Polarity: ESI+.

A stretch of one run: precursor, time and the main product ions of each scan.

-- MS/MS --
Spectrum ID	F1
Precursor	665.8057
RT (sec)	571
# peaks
81.031 ... 247
99.080 ... 425
108.085 ... 281
117.089 ... 1000
137.104 ... 443
157.122 ... 318
166.127 ... 383
175.133 ... 494
186.121 ... 233
224.167 ... 221
233.173 ... 486
244.166 ... 227
273.193 ... 227
305.868 ... 273
325.219 ... 277
447.291 ... 433
505.332 ... 237
621.413 ... 285
662.780 ... 453
663.112 ... 415
663.452 ... 302
665.801 ... 219

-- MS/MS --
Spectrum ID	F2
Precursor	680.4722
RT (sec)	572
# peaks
99.079 ... 657
108.084 ... 692
117.090 ... 841
137.106 ... 431
157.120 ... 477
175.130 ... 821
186.125 ... 938
233.174 ... 549
380.241 ... 477
389.257 ... 492
409.262 ... 472
438.296 ... 426
447.295 ... 487
491.320 ... 887
505.327 ... 631
563.381 ... 657
621.429 ... 569
677.453 ... 1000
678.128 ... 620
678.454 ... 702
678.948 ... 462
680.474 ... 913

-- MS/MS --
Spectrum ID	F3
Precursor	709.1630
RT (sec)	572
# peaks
81.026 ... 231
99.079 ... 371
108.084 ... 179
115.073 ... 264
117.091 ... 1000
175.131 ... 314
186.125 ... 236
233.174 ... 514
257.831 ... 214
267.175 ... 293
281.860 ... 183
380.745 ... 243
389.255 ... 198
438.287 ... 288
467.306 ... 202
482.310 ... 302
489.324 ... 193
665.456 ... 269
706.139 ... 448
706.476 ... 455
706.799 ... 769
707.144 ... 388

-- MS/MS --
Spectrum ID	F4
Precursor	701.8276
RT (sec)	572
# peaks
87.044 ... 393
117.092 ... 885
118.096 ... 301
130.097 ... 535
137.107 ... 579
157.121 ... 355
166.124 ... 361
175.133 ... 765
215.141 ... 426
233.174 ... 623
237.113 ... 301
247.832 ... 410
291.221 ... 399
447.294 ... 546
505.329 ... 470
648.105 ... 508
679.460 ... 388
682.126 ... 590
682.461 ... 667
698.143 ... 951
698.475 ... 1000
700.133 ... 333

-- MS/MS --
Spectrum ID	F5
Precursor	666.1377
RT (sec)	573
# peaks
99.078 ... 443
101.095 ... 305
108.085 ... 908
115.074 ... 353
117.090 ... 1000
137.106 ... 652
157.103 ... 273
157.123 ... 347
175.132 ... 797
186.123 ... 511
195.806 ... 298
215.149 ... 557
224.170 ... 263
233.175 ... 841
244.167 ... 453
267.180 ... 369
305.873 ... 269
389.253 ... 418
447.294 ... 287
563.376 ... 258
621.421 ... 423
663.459 ... 305

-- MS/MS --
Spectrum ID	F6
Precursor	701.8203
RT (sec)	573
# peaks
81.030 ... 451
101.094 ... 445
108.084 ... 567
115.075 ... 786
117.092 ... 622
137.109 ... 463
175.132 ... 1000
215.147 ... 469
233.177 ... 610
292.217 ... 372
331.211 ... 372
447.297 ... 597
487.333 ... 427
535.360 ... 402
561.384 ... 402
619.409 ... 433
621.423 ... 396
677.448 ... 390
682.467 ... 543
698.143 ... 731
698.443 ... 378
698.819 ... 445

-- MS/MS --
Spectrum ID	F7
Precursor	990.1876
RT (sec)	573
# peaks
108.085 ... 10
115.074 ... 17
117.093 ... 12
175.135 ... 12
233.178 ... 15
313.202 ... 13
389.245 ... 12
447.295 ... 27
533.037 ... 11
561.370 ... 14
563.385 ... 16
621.420 ... 12
657.483 ... 11
677.445 ... 14
737.512 ... 10
795.552 ... 14
911.626 ... 12
987.216 ... 92
987.706 ... 31
988.220 ... 38
988.683 ... 165
990.189 ... 1000

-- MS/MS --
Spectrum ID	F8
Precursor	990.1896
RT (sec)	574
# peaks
115.076 ... 11
117.089 ... 17
175.131 ... 17
215.154 ... 10
389.257 ... 13
447.290 ... 21
563.394 ... 10
677.454 ... 16
679.461 ... 9
737.512 ... 13
795.556 ... 10
853.579 ... 22
910.633 ... 15
911.607 ... 18
969.686 ... 10
978.714 ... 11
986.205 ... 19
987.211 ... 49
987.704 ... 40
988.217 ... 36
988.680 ... 130
990.188 ... 1000

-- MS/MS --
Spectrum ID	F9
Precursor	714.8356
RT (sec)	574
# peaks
87.045 ... 368
89.063 ... 329
99.082 ... 263
101.095 ... 448
108.084 ... 444
115.072 ... 289
116.074 ... 260
117.092 ... 480
157.125 ... 430
175.132 ... 1000
186.121 ... 271
233.175 ... 394
244.165 ... 469
403.247 ... 267
549.357 ... 329
679.458 ... 361
711.141 ... 570
711.481 ... 643
711.817 ... 661
712.142 ... 538
712.505 ... 397
714.825 ... 487

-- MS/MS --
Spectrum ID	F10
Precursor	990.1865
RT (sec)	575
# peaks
99.078 ... 9
101.093 ... 9
117.090 ... 9
157.118 ... 9
158.131 ... 8
233.178 ... 9
273.189 ... 8
389.248 ... 9
563.376 ... 10
621.424 ... 15
677.438 ... 9
679.463 ... 28
737.524 ... 16
793.550 ... 9
853.618 ... 11
985.698 ... 9
987.220 ... 37
987.710 ... 39
988.206 ... 40
988.573 ... 9
988.683 ... 112
990.188 ... 1000

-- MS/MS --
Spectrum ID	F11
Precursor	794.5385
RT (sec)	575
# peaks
87.042 ... 61
101.094 ... 49
115.076 ... 43
117.089 ... 58
166.129 ... 71
233.182 ... 49
303.174 ... 44
309.237 ... 54
380.297 ... 42
388.937 ... 44
506.358 ... 42
563.375 ... 43
605.050 ... 53
740.486 ... 46
746.163 ... 54
753.522 ... 61
780.189 ... 42
790.196 ... 65
791.543 ... 53
792.549 ... 105
792.879 ... 87
794.534 ... 1000

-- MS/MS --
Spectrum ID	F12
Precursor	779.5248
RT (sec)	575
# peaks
79.061 ... 55
101.095 ... 55
117.089 ... 209
166.127 ... 99
175.128 ... 112
215.152 ... 73
291.225 ... 59
347.249 ... 67
461.283 ... 73
645.138 ... 58
679.462 ... 54
701.487 ... 65
725.811 ... 90
726.147 ... 69
760.858 ... 89
775.521 ... 359
775.859 ... 169
776.198 ... 100
776.850 ... 99
777.577 ... 70
777.862 ... 80
779.525 ... 1000

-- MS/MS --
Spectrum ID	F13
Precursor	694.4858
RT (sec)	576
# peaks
99.079 ... 439
101.093 ... 387
108.085 ... 361
117.090 ... 985
137.108 ... 674
157.119 ... 346
175.134 ... 737
186.123 ... 404
215.144 ... 428
227.812 ... 352
233.175 ... 606
247.828 ... 378
281.854 ... 224
301.197 ... 237
438.285 ... 252
447.295 ... 346
679.459 ... 352
691.458 ... 707
691.798 ... 1000
692.125 ... 950
692.462 ... 485
692.802 ... 437

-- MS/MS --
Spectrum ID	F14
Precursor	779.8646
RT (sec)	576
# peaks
87.045 ... 48
101.097 ... 44
108.084 ... 94
117.091 ... 90
175.136 ... 48
244.167 ... 81
349.261 ... 43
419.253 ... 47
453.284 ... 45
503.322 ... 50
621.417 ... 61
725.480 ... 62
730.829 ... 48
731.158 ... 81
738.999 ... 52
753.496 ... 44
775.865 ... 82
776.543 ... 78
776.877 ... 52
777.877 ... 124
778.212 ... 112
779.862 ... 1000

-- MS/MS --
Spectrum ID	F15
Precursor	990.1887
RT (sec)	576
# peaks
99.078 ... 13
117.092 ... 10
175.137 ... 10
217.105 ... 8
262.196 ... 9
371.249 ... 9
449.297 ... 9
505.335 ... 19
563.372 ... 19
571.686 ... 8
621.422 ... 17
679.456 ... 21
796.554 ... 10
845.058 ... 8
853.595 ... 16
987.194 ... 25
987.257 ... 16
987.714 ... 10
988.216 ... 36
988.321 ... 8
988.681 ... 42
990.188 ... 1000

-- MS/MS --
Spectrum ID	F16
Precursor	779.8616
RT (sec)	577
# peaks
99.078 ... 82
101.098 ... 38
115.077 ... 43
117.089 ... 61
175.131 ... 45
187.098 ... 42
195.148 ... 42
370.248 ... 38
447.280 ... 37
475.320 ... 44
525.341 ... 37
725.495 ... 40
730.835 ... 45
737.497 ... 48
757.854 ... 37
775.862 ... 69
776.182 ... 50
776.564 ... 96
777.540 ... 46
777.881 ... 132
778.208 ... 182
779.860 ... 1000

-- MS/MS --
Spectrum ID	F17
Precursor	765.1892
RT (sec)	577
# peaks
99.081 ... 52
115.074 ... 47
117.090 ... 56
175.132 ... 45
233.174 ... 37
475.316 ... 31
487.307 ... 29
505.340 ... 35
667.786 ... 49
707.476 ... 38
714.471 ... 39
716.150 ... 31
716.822 ... 32
761.188 ... 57
761.384 ... 35
761.517 ... 86
761.860 ... 68
762.164 ... 39
762.512 ... 52
763.214 ... 47
763.533 ... 96
765.187 ... 1000

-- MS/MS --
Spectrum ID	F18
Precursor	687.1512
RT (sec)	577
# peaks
87.043 ... 386
101.095 ... 196
108.085 ... 343
115.072 ... 263
117.090 ... 1000
137.106 ... 173
157.121 ... 382
166.128 ... 253
175.131 ... 420
186.124 ... 379
215.147 ... 162
233.175 ... 253
273.196 ... 224
387.230 ... 276
389.252 ... 188
447.291 ... 201
504.339 ... 186
505.339 ... 265
667.465 ... 229
683.137 ... 201
683.473 ... 276
685.443 ... 392

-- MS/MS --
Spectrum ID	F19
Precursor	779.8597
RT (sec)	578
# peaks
101.093 ... 38
108.085 ... 30
115.077 ... 31
117.091 ... 66
133.087 ... 41
175.130 ... 70
195.149 ... 27
215.141 ... 33
233.179 ... 45
489.319 ... 56
561.368 ... 31
702.139 ... 31
721.151 ... 35
739.027 ... 37
764.858 ... 28
776.516 ... 43
777.042 ... 31
777.508 ... 30
777.578 ... 32
777.869 ... 99
778.203 ... 82
779.859 ... 1000

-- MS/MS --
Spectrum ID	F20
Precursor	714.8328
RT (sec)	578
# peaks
99.080 ... 569
101.096 ... 279
115.078 ... 241
117.092 ... 838
137.110 ... 334
157.124 ... 293
166.125 ... 286
195.152 ... 441
215.145 ... 372
233.173 ... 569
244.167 ... 324
264.184 ... 404
331.231 ... 293
389.244 ... 248
505.331 ... 290
621.408 ... 321
710.802 ... 248
711.143 ... 841
711.479 ... 1000
711.811 ... 655
712.148 ... 655
714.828 ... 634

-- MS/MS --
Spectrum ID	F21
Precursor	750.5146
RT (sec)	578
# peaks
108.084 ... 97
117.089 ... 116
157.120 ... 56
175.133 ... 87
230.169 ... 90
255.155 ... 57
273.188 ... 123
291.219 ... 148
389.254 ... 72
518.344 ... 69
701.811 ... 54
702.149 ... 54
730.841 ... 70
731.148 ... 77
746.173 ... 65
746.508 ... 264
746.842 ... 122
747.013 ... 61
747.171 ... 121
748.178 ... 54
748.843 ... 94
750.508 ... 1000

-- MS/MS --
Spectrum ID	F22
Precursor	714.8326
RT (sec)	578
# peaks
81.030 ... 224
117.090 ... 449
166.127 ... 238
175.134 ... 243
195.151 ... 278
215.147 ... 203
233.177 ... 308
361.214 ... 189
378.920 ... 195
438.286 ... 208
475.281 ... 195
491.329 ... 181
563.371 ... 208
679.458 ... 495
709.469 ... 208
711.142 ... 1000
711.476 ... 657
711.820 ... 608
712.140 ... 438
712.490 ... 357
712.989 ... 184
714.838 ... 397

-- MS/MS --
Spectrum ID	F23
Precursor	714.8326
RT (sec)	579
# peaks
99.078 ... 335
108.084 ... 264
117.089 ... 553
157.122 ... 261
215.153 ... 195
233.169 ... 358
244.166 ... 252
331.206 ... 198
389.249 ... 347
445.270 ... 212
563.372 ... 226
621.416 ... 378
622.423 ... 278
679.478 ... 215
709.481 ... 272
711.137 ... 653
711.475 ... 1000
711.810 ... 542
712.152 ... 476
712.486 ... 201
712.522 ... 275
714.838 ... 413

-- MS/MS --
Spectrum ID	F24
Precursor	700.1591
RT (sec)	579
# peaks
81.026 ... 240
99.079 ... 340
101.096 ... 240
108.084 ... 260
117.092 ... 1000
137.107 ... 402
166.126 ... 343
175.131 ... 373
186.126 ... 308
215.140 ... 308
233.175 ... 500
244.162 ... 266
273.189 ... 414
438.286 ... 388
487.333 ... 275
679.466 ... 391
682.452 ... 269
696.808 ... 642
697.138 ... 494
697.478 ... 864
697.805 ... 278
697.995 ... 257

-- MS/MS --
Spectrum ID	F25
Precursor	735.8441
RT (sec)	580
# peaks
99.080 ... 300
108.085 ... 213
115.073 ... 277
157.127 ... 232
188.145 ... 198
233.175 ... 210
267.174 ... 206
339.904 ... 296
389.249 ... 225
445.268 ... 206
467.289 ... 273
518.336 ... 198
682.468 ... 281
687.479 ... 210
716.147 ... 404
716.490 ... 314
731.174 ... 195
731.836 ... 633
732.164 ... 1000
732.522 ... 348
732.828 ... 397
733.847 ... 300

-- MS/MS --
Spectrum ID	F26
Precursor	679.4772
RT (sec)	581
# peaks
81.030 ... 226
99.080 ... 248
115.075 ... 201
117.090 ... 761
175.134 ... 389
233.177 ... 459
247.828 ... 233
273.186 ... 297
380.245 ... 231
389.252 ... 235
438.287 ... 378
447.302 ... 218
466.303 ... 293
467.310 ... 241
495.318 ... 203
503.320 ... 220
561.362 ... 237
676.451 ... 199
676.790 ... 1000
677.117 ... 523
677.461 ... 643
677.788 ... 214

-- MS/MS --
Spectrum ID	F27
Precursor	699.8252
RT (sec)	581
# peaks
81.030 ... 446
87.043 ... 359
99.080 ... 434
101.095 ... 359
108.085 ... 620
115.075 ... 566
117.090 ... 970
137.108 ... 287
175.132 ... 623
195.147 ... 392
215.153 ... 398
233.173 ... 380
244.167 ... 308
302.213 ... 296
389.251 ... 425
563.375 ... 329
679.455 ... 314
696.480 ... 320
697.136 ... 566
697.493 ... 1000
697.997 ... 413
699.816 ... 362

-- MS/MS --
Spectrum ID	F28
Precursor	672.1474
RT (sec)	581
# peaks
99.079 ... 103
117.089 ... 171
118.093 ... 68
137.106 ... 67
166.124 ... 66
186.124 ... 62
215.147 ... 105
215.170 ... 68
233.172 ... 70
273.191 ... 62
389.264 ... 61
447.285 ... 69
457.330 ... 63
525.349 ... 65
619.418 ... 66
667.791 ... 60
668.120 ... 381
668.457 ... 1000
668.787 ... 522
668.997 ... 61
669.132 ... 129
669.942 ... 66

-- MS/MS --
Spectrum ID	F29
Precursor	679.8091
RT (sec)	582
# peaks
99.080 ... 386
117.090 ... 1000
175.132 ... 584
186.125 ... 458
215.144 ... 317
233.175 ... 280
247.159 ... 251
247.832 ... 439
248.163 ... 260
267.176 ... 413
380.245 ... 224
408.263 ... 231
409.264 ... 418
437.286 ... 224
438.286 ... 268
447.287 ... 239
525.347 ... 284
525.849 ... 259
676.792 ... 623
677.118 ... 728
677.452 ... 849
677.787 ... 349

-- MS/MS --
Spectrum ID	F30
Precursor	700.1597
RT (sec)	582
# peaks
99.082 ... 281
108.085 ... 359
115.076 ... 391
117.090 ... 1000
166.128 ... 553
175.132 ... 815
195.152 ... 300
233.173 ... 472
243.159 ... 297
273.188 ... 275
281.856 ... 328
375.244 ... 269
447.296 ... 509
496.332 ... 269
505.334 ... 438
696.465 ... 350
696.802 ... 363
697.138 ... 753
697.496 ... 506
697.992 ... 584
698.496 ... 350
700.152 ... 344

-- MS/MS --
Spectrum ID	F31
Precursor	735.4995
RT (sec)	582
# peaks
87.042 ... 105
99.079 ... 144
101.058 ... 168
115.074 ... 117
117.091 ... 268
157.093 ... 92
175.140 ... 103
186.127 ... 136
233.174 ... 113
235.163 ... 87
409.270 ... 99
505.334 ... 97
554.372 ... 89
696.702 ... 91
716.144 ... 102
731.494 ... 431
731.829 ... 418
732.165 ... 200
732.854 ... 113
733.525 ... 170
733.862 ... 115
735.497 ... 1000

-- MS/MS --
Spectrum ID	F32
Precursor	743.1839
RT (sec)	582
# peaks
87.042 ... 218
99.078 ... 486
115.075 ... 256
117.090 ... 631
175.133 ... 271
238.821 ... 306
244.169 ... 265
273.186 ... 325
281.184 ... 256
311.185 ... 246
409.268 ... 268
505.334 ... 479
621.415 ... 265
686.798 ... 1000
687.138 ... 417
687.473 ... 375
739.755 ... 287
740.165 ... 833
740.487 ... 646
740.835 ... 562
741.018 ... 214
741.504 ... 353

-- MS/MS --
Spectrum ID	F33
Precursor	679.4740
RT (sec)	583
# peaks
81.030 ... 295
108.085 ... 274
115.075 ... 361
117.090 ... 922
175.133 ... 337
186.123 ... 329
215.145 ... 266
233.177 ... 302
247.831 ... 291
248.163 ... 258
408.258 ... 254
438.285 ... 314
466.302 ... 258
467.309 ... 272
496.328 ... 382
496.828 ... 274
524.346 ... 262
554.372 ... 286
676.787 ... 546
677.123 ... 1000
677.450 ... 681
677.789 ... 480

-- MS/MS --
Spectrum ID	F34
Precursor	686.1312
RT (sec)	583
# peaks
87.045 ... 83
99.079 ... 172
108.086 ... 350
115.075 ... 115
117.090 ... 304
137.105 ... 143
157.122 ... 155
166.129 ... 161
175.133 ... 82
186.125 ... 139
195.806 ... 152
244.167 ... 103
375.237 ... 94
433.275 ... 91
438.287 ... 94
487.332 ... 84
505.334 ... 87
563.382 ... 86
679.467 ... 152
682.461 ... 155
682.792 ... 177
686.128 ... 1000

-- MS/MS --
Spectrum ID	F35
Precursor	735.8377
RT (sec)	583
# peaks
99.081 ... 44
101.094 ... 38
115.077 ... 34
117.089 ... 96
166.127 ... 44
175.139 ... 24
215.160 ... 26
233.183 ... 39
243.158 ... 24
244.163 ... 29
496.836 ... 29
682.138 ... 29
716.499 ... 26
731.809 ... 30
732.157 ... 66
732.502 ... 38
732.545 ... 33
733.486 ... 63
733.844 ... 68
734.015 ... 25
734.181 ... 38
735.834 ... 1000

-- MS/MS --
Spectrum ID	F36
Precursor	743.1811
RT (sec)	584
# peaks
87.042 ... 199
115.073 ... 208
117.094 ... 199
157.121 ... 284
175.132 ... 284
186.126 ... 345
215.147 ... 208
267.177 ... 313
291.220 ... 292
331.235 ... 216
467.307 ... 214
686.802 ... 1000
687.134 ... 985
687.466 ... 623
687.808 ... 298
688.126 ... 225
701.801 ... 237
740.488 ... 401
740.823 ... 380
741.162 ... 243
741.497 ... 237
741.591 ... 202

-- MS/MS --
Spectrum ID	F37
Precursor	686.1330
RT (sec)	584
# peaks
99.081 ... 196
108.089 ... 79
117.092 ... 209
137.108 ... 78
157.123 ... 75
166.131 ... 92
175.133 ... 84
186.123 ... 131
233.178 ... 150
244.166 ... 64
273.188 ... 130
389.253 ... 117
438.286 ... 97
447.290 ... 138
496.833 ... 70
563.383 ... 68
621.420 ... 81
679.465 ... 64
680.458 ... 111
682.464 ... 142
682.794 ... 83
686.128 ... 1000

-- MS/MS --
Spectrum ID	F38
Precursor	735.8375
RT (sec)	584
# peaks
99.080 ... 50
101.095 ... 28
108.080 ... 27
117.090 ... 58
157.123 ... 26
166.127 ... 24
175.133 ... 41
186.126 ... 24
204.154 ... 26
233.177 ... 34
264.184 ... 24
349.253 ... 27
389.247 ... 32
619.394 ... 29
716.816 ... 34
732.163 ... 35
732.497 ... 33
733.003 ... 27
733.511 ... 37
733.845 ... 49
734.206 ... 41
735.835 ... 1000

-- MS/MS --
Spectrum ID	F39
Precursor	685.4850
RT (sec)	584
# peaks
99.080 ... 374
108.086 ... 696
115.075 ... 310
117.089 ... 742
157.121 ... 275
166.129 ... 354
175.134 ... 1000
244.165 ... 412
255.158 ... 310
273.187 ... 403
380.244 ... 287
438.780 ... 342
447.296 ... 290
505.334 ... 397
563.377 ... 362
621.415 ... 415
679.467 ... 655
682.126 ... 554
682.460 ... 959
682.796 ... 359
683.456 ... 310
685.480 ... 678

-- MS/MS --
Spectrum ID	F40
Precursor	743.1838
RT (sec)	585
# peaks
99.081 ... 233
115.076 ... 252
117.092 ... 378
175.132 ... 485
273.183 ... 316
388.241 ... 339
417.265 ... 347
447.278 ... 216
466.303 ... 188
504.327 ... 241
554.379 ... 235
563.376 ... 260
621.416 ... 241
686.470 ... 269
686.801 ... 882
687.142 ... 1000
687.470 ... 319
739.522 ... 190
740.024 ... 252
740.492 ... 681
741.138 ... 252
741.525 ... 339

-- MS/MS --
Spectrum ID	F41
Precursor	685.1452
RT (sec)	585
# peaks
87.043 ... 427
99.080 ... 666
108.086 ... 818
117.093 ... 395
157.124 ... 395
175.135 ... 544
233.174 ... 594
247.833 ... 669
253.848 ... 448
286.857 ... 438
380.244 ... 359
389.251 ... 577
429.287 ... 395
447.293 ... 505
467.306 ... 505
525.353 ... 349
563.367 ... 463
679.461 ... 452
682.151 ... 438
682.206 ... 359
682.455 ... 1000
682.802 ... 608

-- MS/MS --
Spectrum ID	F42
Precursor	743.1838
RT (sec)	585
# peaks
81.030 ... 227
99.078 ... 183
101.095 ... 311
117.091 ... 354
157.123 ... 378
253.838 ... 246
359.217 ... 186
409.261 ... 188
468.304 ... 198
475.312 ... 231
504.320 ... 255
679.454 ... 186
686.458 ... 229
686.800 ... 1000
687.136 ... 918
687.468 ... 685
687.802 ... 255
740.168 ... 330
740.500 ... 393
740.832 ... 547
741.171 ... 217
741.523 ... 419

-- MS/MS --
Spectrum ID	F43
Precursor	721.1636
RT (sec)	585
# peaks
99.083 ... 85
115.074 ... 150
157.120 ... 166
166.130 ... 90
233.176 ... 114
306.206 ... 99
329.195 ... 91
366.244 ... 75
372.243 ... 86
447.297 ... 120
621.416 ... 176
667.452 ... 86
701.477 ... 98
701.810 ... 130
717.166 ... 110
717.490 ... 322
717.821 ... 74
718.466 ... 80
719.003 ... 152
719.223 ... 131
719.502 ... 166
721.160 ... 1000

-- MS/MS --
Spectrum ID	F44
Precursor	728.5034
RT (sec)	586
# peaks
81.031 ... 380
101.057 ... 239
117.092 ... 573
157.123 ... 239
235.169 ... 255
273.185 ... 290
373.232 ... 255
389.256 ... 247
395.257 ... 267
409.269 ... 341
447.294 ... 255
453.293 ... 318
460.295 ... 369
518.350 ... 396
540.394 ... 239
547.866 ... 235
686.478 ... 318
725.130 ... 243
725.481 ... 757
725.820 ... 1000
726.147 ... 373
726.498 ... 294

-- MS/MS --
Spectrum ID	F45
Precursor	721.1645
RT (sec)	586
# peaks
99.080 ... 48
101.095 ... 62
108.085 ... 75
117.089 ... 72
137.110 ... 76
147.103 ... 61
157.125 ... 55
175.132 ... 68
233.174 ... 120
235.163 ... 62
273.183 ... 54
409.265 ... 59
561.368 ... 50
667.788 ... 59
679.459 ... 56
717.156 ... 142
717.481 ... 178
718.005 ... 52
718.500 ... 71
718.718 ... 71
719.497 ... 185
721.156 ... 1000

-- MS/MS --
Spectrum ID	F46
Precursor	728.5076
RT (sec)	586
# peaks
81.031 ... 560
87.044 ... 387
99.080 ... 360
115.072 ... 387
117.090 ... 973
157.121 ... 929
175.131 ... 733
277.180 ... 427
305.866 ... 320
313.197 ... 369
372.238 ... 329
380.247 ... 413
389.254 ... 413
409.263 ... 369
433.284 ... 444
447.295 ... 520
677.439 ... 338
685.455 ... 347
725.480 ... 1000
725.817 ... 805
726.145 ... 916
726.493 ... 551

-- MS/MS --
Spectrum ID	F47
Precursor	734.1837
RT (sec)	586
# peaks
99.080 ... 120
117.089 ... 175
137.108 ... 118
157.121 ... 150
166.128 ... 173
175.135 ... 227
195.150 ... 151
302.215 ... 117
389.265 ... 144
505.332 ... 118
621.420 ... 144
678.255 ... 130
686.802 ... 144
705.486 ... 111
730.496 ... 398
730.822 ... 680
731.167 ... 1000
731.498 ... 682
731.827 ... 320
732.158 ... 175
732.495 ... 177
734.192 ... 169

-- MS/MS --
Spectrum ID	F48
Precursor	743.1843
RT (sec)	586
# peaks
99.080 ... 216
117.091 ... 304
157.102 ... 150
175.131 ... 348
233.173 ... 203
273.182 ... 162
281.854 ... 161
291.214 ... 179
331.204 ... 220
389.263 ... 230
409.274 ... 155
686.134 ... 155
686.802 ... 826
687.136 ... 1000
687.474 ... 539
687.803 ... 375
739.521 ... 174
740.154 ... 289
740.496 ... 336
740.836 ... 164
741.161 ... 223
741.526 ... 157

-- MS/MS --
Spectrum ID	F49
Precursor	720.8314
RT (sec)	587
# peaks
99.080 ... 113
108.086 ... 81
117.090 ... 121
175.131 ... 56
186.124 ... 67
195.146 ... 49
215.144 ... 46
233.176 ... 74
273.193 ... 64
679.463 ... 61
701.477 ... 60
702.143 ... 60
716.481 ... 62
716.823 ... 145
717.156 ... 303
717.492 ... 161
717.820 ... 48
718.474 ... 62
718.720 ... 100
718.981 ... 83
719.172 ... 95
720.824 ... 1000

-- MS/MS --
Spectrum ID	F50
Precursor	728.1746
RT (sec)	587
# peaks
87.041 ... 222
99.079 ... 379
101.096 ... 415
115.072 ... 325
117.090 ... 472
166.127 ... 296
186.123 ... 219
233.177 ... 204
321.215 ... 196
402.256 ... 211
409.265 ... 291
431.287 ... 209
453.293 ... 340
460.298 ... 384
489.321 ... 276
547.359 ... 294
569.380 ... 214
679.470 ... 209
725.484 ... 1000
725.818 ... 521
726.148 ... 219
726.474 ... 283

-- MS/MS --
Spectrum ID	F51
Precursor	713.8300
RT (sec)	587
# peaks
117.092 ... 549
137.105 ... 185
166.126 ... 194
233.174 ... 257
273.185 ... 212
291.217 ... 230
325.223 ... 251
371.237 ... 233
402.255 ... 200
409.266 ... 331
438.287 ... 209
496.841 ... 269
505.331 ... 370
561.367 ... 230
677.441 ... 233
679.462 ... 287
687.467 ... 248
710.492 ... 496
710.809 ... 1000
711.145 ... 684
711.483 ... 917
711.808 ... 603

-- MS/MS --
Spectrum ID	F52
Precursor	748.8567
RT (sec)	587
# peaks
99.081 ... 183
101.095 ... 205
117.090 ... 300
175.135 ... 287
233.172 ... 196
313.200 ... 293
331.211 ... 249
419.253 ... 192
463.285 ... 227
505.336 ... 196
651.429 ... 205
686.806 ... 262
687.126 ... 202
707.972 ... 196
737.501 ... 397
744.831 ... 224
745.169 ... 521
745.504 ... 404
745.834 ... 546
746.164 ... 631
746.504 ... 284
748.867 ... 1000

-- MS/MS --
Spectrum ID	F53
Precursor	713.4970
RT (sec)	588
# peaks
81.031 ... 179
99.080 ... 213
117.089 ... 725
157.121 ... 184
175.133 ... 181
185.115 ... 235
186.124 ... 264
215.141 ... 192
247.825 ... 184
409.274 ... 248
433.280 ... 184
447.297 ... 208
466.304 ... 181
505.340 ... 221
687.136 ... 283
687.472 ... 216
710.486 ... 240
710.807 ... 792
711.019 ... 176
711.143 ... 1000
711.479 ... 675
711.815 ... 400

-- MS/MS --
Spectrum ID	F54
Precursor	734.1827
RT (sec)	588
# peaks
115.077 ... 301
117.090 ... 360
166.127 ... 303
175.133 ... 514
195.804 ... 281
233.174 ... 205
255.157 ... 205
301.196 ... 275
306.207 ... 191
325.218 ... 180
331.214 ... 216
505.341 ... 275
563.377 ... 306
621.423 ... 194
679.478 ... 219
681.745 ... 219
686.801 ... 214
730.496 ... 753
730.829 ... 1000
731.162 ... 834
731.491 ... 576
731.826 ... 320

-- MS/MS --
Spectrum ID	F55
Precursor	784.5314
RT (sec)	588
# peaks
99.082 ... 71
108.085 ... 94
157.126 ... 66
175.132 ... 97
233.177 ... 82
605.402 ... 86
670.455 ... 66
687.138 ... 81
687.809 ... 89
709.487 ... 110
735.830 ... 128
750.854 ... 67
764.820 ... 74
780.200 ... 275
780.526 ... 745
780.859 ... 163
781.197 ... 199
781.522 ... 273
782.400 ... 104
782.549 ... 193
782.880 ... 97
784.532 ... 1000

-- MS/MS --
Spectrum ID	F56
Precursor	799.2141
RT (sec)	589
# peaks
108.087 ... 60
540.360 ... 42
620.422 ... 42
687.128 ... 45
744.806 ... 38
744.832 ... 50
750.174 ... 63
750.505 ... 77
750.844 ... 57
765.511 ... 48
773.414 ... 35
779.521 ... 49
795.202 ... 105
795.533 ... 107
796.230 ... 45
796.562 ... 71
796.802 ... 67
796.866 ... 42
797.049 ... 110
797.300 ... 48
797.551 ... 112
799.210 ... 1000

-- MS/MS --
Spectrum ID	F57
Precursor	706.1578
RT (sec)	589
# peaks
81.030 ... 78
99.079 ... 60
108.084 ... 114
117.090 ... 55
137.108 ... 79
157.123 ... 61
166.128 ... 72
175.135 ... 78
215.152 ... 62
247.833 ... 56
445.272 ... 64
663.938 ... 61
679.466 ... 75
686.803 ... 107
687.140 ... 272
701.816 ... 128
702.146 ... 414
702.483 ... 1000
702.555 ... 67
702.818 ... 440
703.151 ... 160
703.481 ... 63

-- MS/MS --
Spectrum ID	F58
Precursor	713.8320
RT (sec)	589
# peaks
99.080 ... 500
115.075 ... 239
117.090 ... 531
157.123 ... 462
175.134 ... 400
186.120 ... 272
233.169 ... 301
247.832 ... 450
273.185 ... 228
325.218 ... 315
351.223 ... 249
437.284 ... 265
467.315 ... 320
505.333 ... 228
611.409 ... 258
687.471 ... 318
709.983 ... 412
710.504 ... 336
710.805 ... 825
711.140 ... 958
711.479 ... 1000
711.812 ... 412

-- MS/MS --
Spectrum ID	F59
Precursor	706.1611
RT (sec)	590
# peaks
99.078 ... 146
108.086 ... 84
117.090 ... 159
159.121 ... 74
175.134 ... 82
229.827 ... 65
233.179 ... 110
447.288 ... 73
503.323 ... 69
526.355 ... 83
679.483 ... 74
687.140 ... 109
687.478 ... 90
687.811 ... 118
701.817 ... 106
702.144 ... 635
702.483 ... 1000
702.814 ... 530
703.011 ... 75
703.146 ... 170
703.475 ... 118
704.506 ... 85

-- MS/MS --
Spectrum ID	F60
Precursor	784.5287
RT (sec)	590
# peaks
117.089 ... 80
233.175 ... 51
302.208 ... 37
453.286 ... 41
563.385 ... 42
679.462 ... 43
686.796 ... 52
687.811 ... 41
730.164 ... 47
731.491 ... 72
735.831 ... 63
765.183 ... 44
780.197 ... 72
780.530 ... 209
780.864 ... 72
781.193 ... 64
781.475 ... 38
781.526 ... 49
782.193 ... 45
782.533 ... 88
782.878 ... 38
784.535 ... 1000

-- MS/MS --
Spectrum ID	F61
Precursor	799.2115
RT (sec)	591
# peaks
99.076 ... 41
175.133 ... 65
295.192 ... 47
447.293 ... 44
491.323 ... 46
686.812 ... 46
701.823 ... 50
721.486 ... 58
735.502 ... 40
740.822 ... 46
741.169 ... 55
744.838 ... 53
750.175 ... 54
795.202 ... 58
795.552 ... 59
796.544 ... 80
796.796 ... 85
797.041 ... 80
797.106 ... 42
797.221 ... 189
797.549 ... 192
799.206 ... 1000

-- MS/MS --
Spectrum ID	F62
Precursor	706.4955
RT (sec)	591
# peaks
81.029 ... 406
101.075 ... 313
115.072 ... 306
117.090 ... 425
175.133 ... 581
253.842 ... 375
302.207 ... 381
387.239 ... 325
447.285 ... 438
487.321 ... 400
507.344 ... 306
611.418 ... 313
619.407 ... 300
678.464 ... 338
679.474 ... 550
686.805 ... 869
687.131 ... 1000
687.806 ... 525
702.493 ... 513
702.817 ... 950
703.468 ... 494
704.795 ... 438

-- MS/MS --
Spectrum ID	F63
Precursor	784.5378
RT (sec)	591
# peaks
117.093 ... 71
161.115 ... 54
175.137 ... 56
291.223 ... 37
447.292 ... 41
621.419 ... 38
634.395 ... 38
677.443 ... 38
687.200 ... 44
720.817 ... 47
735.493 ... 78
735.833 ... 40
736.494 ... 46
780.186 ... 91
780.529 ... 144
780.868 ... 104
781.038 ... 53
781.535 ... 74
782.162 ... 41
782.553 ... 118
782.887 ... 141
784.531 ... 1000
